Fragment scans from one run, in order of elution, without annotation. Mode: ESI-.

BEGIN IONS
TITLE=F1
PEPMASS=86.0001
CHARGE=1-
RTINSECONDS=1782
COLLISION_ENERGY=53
52.782 5
55.389 5
57.504 5
59.559 5
71.921 6
86.000 100
END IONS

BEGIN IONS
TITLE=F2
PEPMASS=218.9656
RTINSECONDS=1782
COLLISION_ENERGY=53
61.988 66
68.996 100
112.987 19
154.948 18
END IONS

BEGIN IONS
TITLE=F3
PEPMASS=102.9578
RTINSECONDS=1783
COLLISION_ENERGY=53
57.956 47
61.989 100
62.847 45
68.206 45
70.759 55
81.224 48
91.129 62
END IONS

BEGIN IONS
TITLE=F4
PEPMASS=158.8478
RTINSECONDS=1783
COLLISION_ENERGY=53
54.401 85
60.863 74
61.283 71
64.482 79
75.588 87
80.169 77
93.161 83
102.253 94
105.392 100
106.062 81
129.379 85
141.609 79
148.933 80
153.407 81
END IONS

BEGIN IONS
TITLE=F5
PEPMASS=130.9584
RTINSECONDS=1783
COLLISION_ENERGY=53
51.924 51
86.941 67
91.991 100
124.034 65
END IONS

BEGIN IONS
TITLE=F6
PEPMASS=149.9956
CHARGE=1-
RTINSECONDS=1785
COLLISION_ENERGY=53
59.687 14
74.295 16
79.133 14
82.501 15
106.006 50
126.199 15
149.996 100
END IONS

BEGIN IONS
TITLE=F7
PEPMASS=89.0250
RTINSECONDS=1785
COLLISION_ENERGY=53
60.083 4
71.691 5
72.297 5
79.445 5
89.025 100
END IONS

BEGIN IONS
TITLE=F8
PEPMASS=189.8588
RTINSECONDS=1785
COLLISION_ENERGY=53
61.988 100
91.992 5
143.866 48
161.877 38
END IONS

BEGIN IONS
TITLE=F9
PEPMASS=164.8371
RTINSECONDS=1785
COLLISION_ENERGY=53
61.989 44
89.080 16
91.990 29
164.838 100
END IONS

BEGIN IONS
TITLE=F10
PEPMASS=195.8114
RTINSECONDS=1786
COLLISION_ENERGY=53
57.993 33
61.988 75
91.992 52
115.070 51
160.844 100
END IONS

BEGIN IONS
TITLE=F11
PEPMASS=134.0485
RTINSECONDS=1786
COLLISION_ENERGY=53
50.029 23
65.015 36
92.026 33
134.049 100
END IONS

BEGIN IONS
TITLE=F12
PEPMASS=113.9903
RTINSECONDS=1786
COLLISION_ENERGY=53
53.047 24
55.899 25
68.996 100
69.999 67
71.052 23
END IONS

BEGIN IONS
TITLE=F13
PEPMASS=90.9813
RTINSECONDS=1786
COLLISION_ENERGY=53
66.360 100
END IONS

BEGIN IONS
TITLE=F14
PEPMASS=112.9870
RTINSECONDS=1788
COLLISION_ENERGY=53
68.996 100
END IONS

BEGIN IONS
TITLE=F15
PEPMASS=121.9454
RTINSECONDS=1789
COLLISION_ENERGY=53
61.988 100
END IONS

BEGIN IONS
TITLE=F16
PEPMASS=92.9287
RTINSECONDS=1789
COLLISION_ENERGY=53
64.007 32
65.015 51
65.999 27
92.929 100
END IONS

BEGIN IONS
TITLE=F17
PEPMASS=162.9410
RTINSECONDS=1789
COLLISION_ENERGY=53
61.988 100
END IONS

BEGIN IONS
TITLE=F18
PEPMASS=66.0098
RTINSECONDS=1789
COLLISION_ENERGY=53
57.791 1
58.869 1
59.839 1
66.010 100
END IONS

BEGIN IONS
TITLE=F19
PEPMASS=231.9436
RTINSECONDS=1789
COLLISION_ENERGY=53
61.988 100
76.072 4
91.992 7
99.927 16
115.923 5
126.888 5
157.805 6
END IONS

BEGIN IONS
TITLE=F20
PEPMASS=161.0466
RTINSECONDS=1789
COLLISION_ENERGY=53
51.546 100
60.523 81
74.743 96
86.628 87
118.141 98
END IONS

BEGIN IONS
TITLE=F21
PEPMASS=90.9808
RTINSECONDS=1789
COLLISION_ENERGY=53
51.192 84
51.479 87
57.152 100
68.660 97
END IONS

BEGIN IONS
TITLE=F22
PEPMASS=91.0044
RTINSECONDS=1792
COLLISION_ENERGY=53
54.063 100
60.578 98
69.301 99
END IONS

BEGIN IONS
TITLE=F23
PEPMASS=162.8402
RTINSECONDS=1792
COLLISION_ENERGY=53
61.988 100
162.840 61
END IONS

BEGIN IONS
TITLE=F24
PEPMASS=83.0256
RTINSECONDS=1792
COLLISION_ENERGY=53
57.824 10
72.063 12
83.026 100
END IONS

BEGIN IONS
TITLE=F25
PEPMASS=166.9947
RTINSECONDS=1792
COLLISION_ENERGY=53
68.993 17
68.996 100
91.989 21
91.994 21
133.095 17
END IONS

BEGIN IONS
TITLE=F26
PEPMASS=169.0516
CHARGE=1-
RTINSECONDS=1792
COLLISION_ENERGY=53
66.422 82
72.474 83
80.824 79
88.950 100
END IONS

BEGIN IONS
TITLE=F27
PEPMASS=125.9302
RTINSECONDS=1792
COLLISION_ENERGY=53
50.416 25
53.334 29
61.891 24
74.910 27
77.596 28
89.462 29
101.821 27
125.930 100
END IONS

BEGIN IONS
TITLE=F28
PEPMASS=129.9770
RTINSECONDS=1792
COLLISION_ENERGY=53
53.934 6
61.988 100
69.755 6
72.456 6
END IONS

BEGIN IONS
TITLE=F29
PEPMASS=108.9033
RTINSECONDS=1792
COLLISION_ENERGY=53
50.673 78
60.430 89
78.103 100
END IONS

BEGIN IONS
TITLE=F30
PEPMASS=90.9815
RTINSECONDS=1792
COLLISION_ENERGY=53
52.977 96
72.993 100
END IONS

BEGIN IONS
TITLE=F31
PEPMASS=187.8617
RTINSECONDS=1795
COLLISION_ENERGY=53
61.988 100
91.990 7
141.869 62
159.880 36
187.862 7
END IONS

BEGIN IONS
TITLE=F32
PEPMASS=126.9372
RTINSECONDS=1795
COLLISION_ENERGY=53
50.187 6
58.749 6
65.480 5
70.298 7
82.947 100
123.537 7
END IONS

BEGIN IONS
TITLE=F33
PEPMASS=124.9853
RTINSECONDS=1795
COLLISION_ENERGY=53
61.988 100
96.961 9
END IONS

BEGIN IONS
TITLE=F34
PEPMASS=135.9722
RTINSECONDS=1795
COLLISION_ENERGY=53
54.948 5
61.988 100
91.992 18
135.972 17
END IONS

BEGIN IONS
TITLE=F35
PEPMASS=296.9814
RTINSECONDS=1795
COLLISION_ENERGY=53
53.908 16
56.901 15
68.996 100
79.958 17
83.996 15
91.990 16
112.987 22
113.891 18
183.012 39
END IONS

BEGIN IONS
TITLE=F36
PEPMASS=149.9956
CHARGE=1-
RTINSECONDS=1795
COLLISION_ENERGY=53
57.906 54
83.025 57
84.089 55
92.929 100
END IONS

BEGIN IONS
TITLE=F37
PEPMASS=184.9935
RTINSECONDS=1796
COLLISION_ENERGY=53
58.347 15
68.996 100
84.713 15
91.988 21
91.993 34
130.364 16
151.424 15
END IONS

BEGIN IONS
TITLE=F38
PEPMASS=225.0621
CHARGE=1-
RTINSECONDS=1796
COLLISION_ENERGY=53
61.925 65
91.988 88
91.994 100
94.932 69
198.828 95
END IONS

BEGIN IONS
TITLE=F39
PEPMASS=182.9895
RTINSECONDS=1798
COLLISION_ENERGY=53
68.996 100
112.987 29
END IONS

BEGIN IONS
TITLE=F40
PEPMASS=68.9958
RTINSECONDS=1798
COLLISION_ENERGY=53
54.589 86
55.288 90
55.469 99
59.416 100
59.482 98
65.907 98
END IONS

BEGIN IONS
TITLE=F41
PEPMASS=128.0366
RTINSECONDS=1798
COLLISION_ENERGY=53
51.972 18
57.930 19
91.990 38
115.925 24
128.037 100
END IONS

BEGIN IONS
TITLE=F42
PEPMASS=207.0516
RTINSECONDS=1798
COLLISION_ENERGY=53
61.988 100
73.030 28
84.871 22
85.881 24
159.840 25
END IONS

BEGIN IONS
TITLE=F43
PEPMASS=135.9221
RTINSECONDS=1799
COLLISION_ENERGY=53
61.988 100
68.080 5
82.958 6
91.990 11
END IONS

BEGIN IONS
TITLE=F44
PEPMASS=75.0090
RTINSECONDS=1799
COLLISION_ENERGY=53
51.200 17
57.929 16
59.561 17
67.242 17
72.286 25
75.009 100
END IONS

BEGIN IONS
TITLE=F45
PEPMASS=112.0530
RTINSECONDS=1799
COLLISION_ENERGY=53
60.915 26
68.996 45
112.053 100
END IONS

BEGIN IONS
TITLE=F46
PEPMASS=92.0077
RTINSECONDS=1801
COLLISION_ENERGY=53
57.817 74
66.209 73
76.274 79
86.728 100
END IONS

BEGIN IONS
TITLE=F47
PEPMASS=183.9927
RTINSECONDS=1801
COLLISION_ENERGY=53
68.996 100
69.999 49
112.987 9
113.990 20
END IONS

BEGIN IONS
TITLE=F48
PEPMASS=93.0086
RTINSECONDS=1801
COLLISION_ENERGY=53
64.007 40
65.015 67
83.998 16
93.010 100
END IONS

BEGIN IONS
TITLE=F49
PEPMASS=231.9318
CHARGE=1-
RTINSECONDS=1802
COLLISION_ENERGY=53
61.988 100
91.990 12
99.927 22
112.088 7
163.011 8
END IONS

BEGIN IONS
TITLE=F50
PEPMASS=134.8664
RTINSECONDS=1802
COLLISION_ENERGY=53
70.978 10
91.991 24
92.026 39
134.867 100
END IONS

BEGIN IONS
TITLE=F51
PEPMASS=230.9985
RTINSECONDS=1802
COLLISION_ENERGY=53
68.996 100
73.902 10
91.993 17
112.987 16
END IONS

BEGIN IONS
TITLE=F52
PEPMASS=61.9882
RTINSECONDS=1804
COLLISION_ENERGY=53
61.988 100
END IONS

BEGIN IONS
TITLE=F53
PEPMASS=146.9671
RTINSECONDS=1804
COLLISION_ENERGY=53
61.988 100
END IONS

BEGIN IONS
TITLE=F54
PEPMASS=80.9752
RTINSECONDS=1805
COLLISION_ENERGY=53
63.042 100
70.400 97
END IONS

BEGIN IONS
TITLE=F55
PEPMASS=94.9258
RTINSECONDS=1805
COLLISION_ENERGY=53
59.159 28
59.758 27
80.768 31
94.926 100
END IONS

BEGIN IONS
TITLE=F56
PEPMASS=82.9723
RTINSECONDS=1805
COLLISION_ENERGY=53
58.757 97
58.937 100
60.956 86
68.399 92
END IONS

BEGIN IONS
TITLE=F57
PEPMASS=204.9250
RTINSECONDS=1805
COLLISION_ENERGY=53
61.988 100
67.933 7
79.958 11
91.960 7
91.991 12
END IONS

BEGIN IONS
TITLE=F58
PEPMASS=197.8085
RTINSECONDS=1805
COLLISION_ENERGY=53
54.003 23
61.988 100
68.996 35
89.038 23
91.990 39
160.843 37
162.841 70
175.182 24
END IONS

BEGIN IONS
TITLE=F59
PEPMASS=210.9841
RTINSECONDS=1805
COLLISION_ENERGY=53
54.741 27
56.801 26
61.665 26
64.787 26
87.264 32
91.992 100
105.366 31
135.079 35
191.869 39
END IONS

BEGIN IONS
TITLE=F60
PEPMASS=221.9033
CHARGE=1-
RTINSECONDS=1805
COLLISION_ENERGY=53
51.353 40
56.369 42
60.086 44
62.204 44
63.625 48
87.131 52
91.991 100
98.204 48
99.927 55
118.204 44
138.327 49
162.523 55
END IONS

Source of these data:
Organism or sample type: Mus musculus
Acquired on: Thermo Q Exactive Orbitrap
Material: duodenum intestinal content
Treatment: vehicle (saline)
Time: 4 h after injection
Run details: sample source: Intestinal content; treatment group: Vehicle; chromatography: HILIC; Merck SeQuant ZIC-HILIC (150 x 2.1 mm, 5 µm)
Dataset: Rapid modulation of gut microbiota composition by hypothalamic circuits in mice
